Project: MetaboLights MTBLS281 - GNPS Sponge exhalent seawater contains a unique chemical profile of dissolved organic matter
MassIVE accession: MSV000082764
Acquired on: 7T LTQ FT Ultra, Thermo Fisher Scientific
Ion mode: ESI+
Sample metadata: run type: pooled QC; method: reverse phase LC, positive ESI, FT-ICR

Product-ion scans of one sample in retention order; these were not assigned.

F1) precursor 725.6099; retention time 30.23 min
- 431.0515 [100]
- 689.1456 [13]
- 449.2305 [12]
- 471.9793 [11]
- 683.3052 [10]
- 447.6743 [8]
- 707.2729 [7]
- 347.1351 [7]
- 453.2217 [6]
- 536.3188 [6]

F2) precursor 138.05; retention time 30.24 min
- 96.9013 [100]
- 109.9819 [44]
- 96.0302 [38]
- 121.0802 [27]
- 119.9667 [11]
- 95.0620 [10]
- 109.1429 [9]
- 111.1455 [5]
- 69.0915 [5]
- 69.9657 [3]

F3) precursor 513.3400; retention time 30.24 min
- 495.2281 [100]
- 496.1247 [51]
- 441.2686 [45]
- 469.1992 [42]
- 445.3723 [29]
- 486.3071 [28]
- 451.1881 [23]
- 467.3919 [23]
- 367.2978 [18]
- 471.2778 [18]

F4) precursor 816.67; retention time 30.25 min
- 758.2792 [100]
- 506.5506 [26]
- 726.3445 [18]
- 774.0829 [11]
- 798.4891 [10]
- 539.2667 [9]
- 680.3292 [9]
- 712.3074 [9]
- 670.3092 [9]
- 706.1901 [7]

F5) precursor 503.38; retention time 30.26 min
- 487.1775 [100]
- 485.1653 [62]
- 486.1183 [43]
- 459.1675 [23]
- 476.3242 [20]
- 192.9840 [19]
- 435.1109 [17]
- 443.1893 [17]
- 206.9475 [14]
- 441.3556 [13]

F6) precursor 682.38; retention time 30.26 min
- 664.3322 [100]
- 637.6985 [94]
- 638.5812 [70]
- 390.2726 [60]
- 444.4438 [58]
- 665.3085 [47]
- 401.0697 [44]
- 471.4455 [42]
- 635.9114 [40]
- 673.3359 [39]

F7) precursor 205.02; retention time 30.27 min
- 164.0046 [100]
- 187.0158 [68]
- 163.0081 [48]
- 177.1875 [47]
- 187.9476 [42]
- 161.9804 [25]
- 121.9722 [23]
- 148.0588 [21]
- 175.0283 [18]
- 190.0452 [18]

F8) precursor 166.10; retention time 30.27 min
- 123.9197 [100]
- 124.9334 [79]
- 149.0008 [40]
- 147.9131 [24]
- 138.0676 [23]
- 123.0652 [11]
- 80.9811 [7]
- 83.9457 [5]
- 120.0697 [5]
- 121.8796 [4]

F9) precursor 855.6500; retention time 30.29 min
- 768.0285 [100]
- 525.3640 [78]
- 811.4413 [76]
- 695.4078 [74]
- 718.6025 [62]
- 569.7387 [57]
- 440.2648 [45]
- 423.9893 [41]
- 477.2607 [41]
- 837.1716 [39]

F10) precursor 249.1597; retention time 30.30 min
- 230.9948 [100]
- 232.0479 [34]
- 221.1111 [17]
- 191.1904 [16]
- 203.0625 [16]
- 206.0136 [16]
- 219.1891 [15]
- 190.0143 [11]
- 205.1531 [11]
- 177.0645 [8]

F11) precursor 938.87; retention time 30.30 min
- 578.0276 [100]
- 417.3420 [89]
- 920.2743 [80]
- 435.0260 [67]
- 880.5341 [60]
- 531.4478 [59]
- 661.8859 [52]
- 894.3809 [51]
- 521.3143 [50]
- 812.3884 [40]

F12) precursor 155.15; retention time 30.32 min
- 72.8892 [100]
- 113.8566 [46]
- 112.9900 [13]
- 137.0360 [11]
- 126.9800 [6]
- 137.9227 [4]
- 98.0664 [2]
- 98.8709 [2]
- 95.9626 [2]

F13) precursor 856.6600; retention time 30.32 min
- 838.0978 [100]
- 682.6258 [80]
- 810.0946 [77]
- 667.3370 [75]
- 719.4417 [73]
- 354.3000 [63]
- 500.2672 [61]
- 453.4204 [60]
- 482.1397 [55]
- 825.3118 [52]

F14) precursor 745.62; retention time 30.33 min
- 727.3942 [100]
- 709.1650 [50]
- 729.2778 [47]
- 728.1970 [39]
- 657.9808 [39]
- 687.2837 [38]
- 701.2369 [32]
- 354.1270 [27]
- 685.2921 [26]
- 613.3987 [26]

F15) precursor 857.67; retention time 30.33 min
- 815.4958 [100]
- 725.3344 [29]
- 383.9264 [21]
- 840.2194 [21]
- 722.0399 [21]
- 687.0756 [19]
- 652.2591 [18]
- 464.3028 [16]
- 799.8260 [16]
- 496.9194 [15]

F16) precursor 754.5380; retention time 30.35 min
- 695.2765 [100]
- 571.4457 [17]
- 549.3908 [5]
- 737.3437 [4]
- 571.9753 [4]
- 522.5182 [3]
- 726.1242 [3]
- 608.3683 [3]
- 564.8107 [3]
- 736.3502 [2]

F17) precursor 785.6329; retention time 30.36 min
- 663.4453 [100]
- 684.2499 [46]
- 726.3047 [43]
- 490.3846 [42]
- 683.4095 [38]
- 744.3906 [30]
- 768.4995 [26]
- 670.6999 [25]
- 742.5194 [24]
- 474.2664 [21]

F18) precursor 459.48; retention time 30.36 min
- 403.2904 [100]
- 441.2913 [72]
- 442.2575 [66]
- 431.3456 [32]
- 415.1883 [29]
- 400.0473 [22]
- 417.2798 [16]
- 413.2246 [15]
- 414.3464 [13]
- 388.1529 [12]

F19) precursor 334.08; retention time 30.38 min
- 316.1448 [100]
- 315.1197 [54]
- 306.1689 [37]
- 288.1460 [36]
- 289.1656 [33]
- 317.1462 [24]
- 274.0300 [22]
- 272.1120 [18]
- 305.0995 [17]
- 292.1451 [11]

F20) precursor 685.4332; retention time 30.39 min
- 667.2408 [100]
- 525.3601 [72]
- 623.4747 [67]
- 641.4221 [65]
- 657.0735 [61]
- 386.2959 [54]
- 639.4689 [53]
- 329.9128 [49]
- 479.1418 [46]
- 311.1985 [44]

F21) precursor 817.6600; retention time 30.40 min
- 759.4907 [100]
- 775.3938 [91]
- 796.7859 [70]
- 799.1308 [59]
- 373.9573 [47]
- 659.0057 [45]
- 727.4052 [38]
- 622.3293 [36]
- 399.0630 [34]
- 809.3287 [32]

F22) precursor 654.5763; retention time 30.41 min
- 654.5854 [100]
- 586.2736 [14]
- 608.3502 [11]
- 637.3527 [11]
- 334.1174 [10]
- 592.4407 [9]
- 636.4646 [9]
- 406.9267 [8]
- 610.3547 [7]
- 611.5601 [7]

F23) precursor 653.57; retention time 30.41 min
- 636.0892 [100]
- 383.4239 [86]
- 607.1801 [80]
- 635.5297 [67]
- 609.4210 [51]
- 635.0078 [49]
- 493.3104 [48]
- 433.0381 [42]
- 591.3517 [40]
- 476.1041 [37]

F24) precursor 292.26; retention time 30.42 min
- 219.1345 [100]
- 274.1450 [32]
- 275.2478 [17]
- 233.1691 [8]
- 248.1024 [6]
- 264.1188 [6]
- 232.1117 [6]
- 206.1440 [5]
- 246.2372 [4]
- 250.0438 [4]

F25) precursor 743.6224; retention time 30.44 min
- 725.4914 [100]
- 727.8966 [36]
- 656.3597 [28]
- 685.5809 [25]
- 699.6174 [20]
- 700.6447 [17]
- 697.2980 [17]
- 601.0938 [14]
- 345.1363 [13]
- 615.3187 [13]

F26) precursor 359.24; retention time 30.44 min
- 341.1394 [100]
- 342.1839 [76]
- 340.2337 [58]
- 316.2852 [49]
- 331.0954 [37]
- 332.0735 [37]
- 314.2638 [28]
- 300.2073 [27]
- 315.2381 [25]
- 286.2889 [22]

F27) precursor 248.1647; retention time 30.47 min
- 230.0228 [100]
- 231.1008 [46]
- 206.0648 [35]
- 204.0562 [26]
- 206.9511 [21]
- 220.0419 [21]
- 188.1489 [18]
- 202.0433 [16]
- 205.0365 [16]
- 192.0902 [15]

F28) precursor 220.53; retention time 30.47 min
- 203.0756 [100]
- 202.0992 [91]
- 204.1436 [51]
- 178.0619 [44]
- 179.1025 [30]
- 177.0664 [30]
- 192.1494 [25]
- 176.0706 [24]
- 205.1609 [22]
- 191.0472 [21]

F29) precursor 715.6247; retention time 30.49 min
- 697.3106 [100]
- 671.2283 [92]
- 613.5737 [65]
- 687.2829 [61]
- 618.5308 [47]
- 706.2742 [45]
- 360.4008 [39]
- 324.0730 [37]
- 546.4016 [36]
- 595.4794 [36]

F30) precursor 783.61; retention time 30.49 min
- 765.5742 [100]
- 747.6570 [81]
- 683.7260 [76]
- 739.4883 [68]
- 399.3686 [56]
- 737.4718 [45]
- 693.2784 [45]
- 736.7570 [36]
- 699.9222 [34]
- 445.0842 [33]
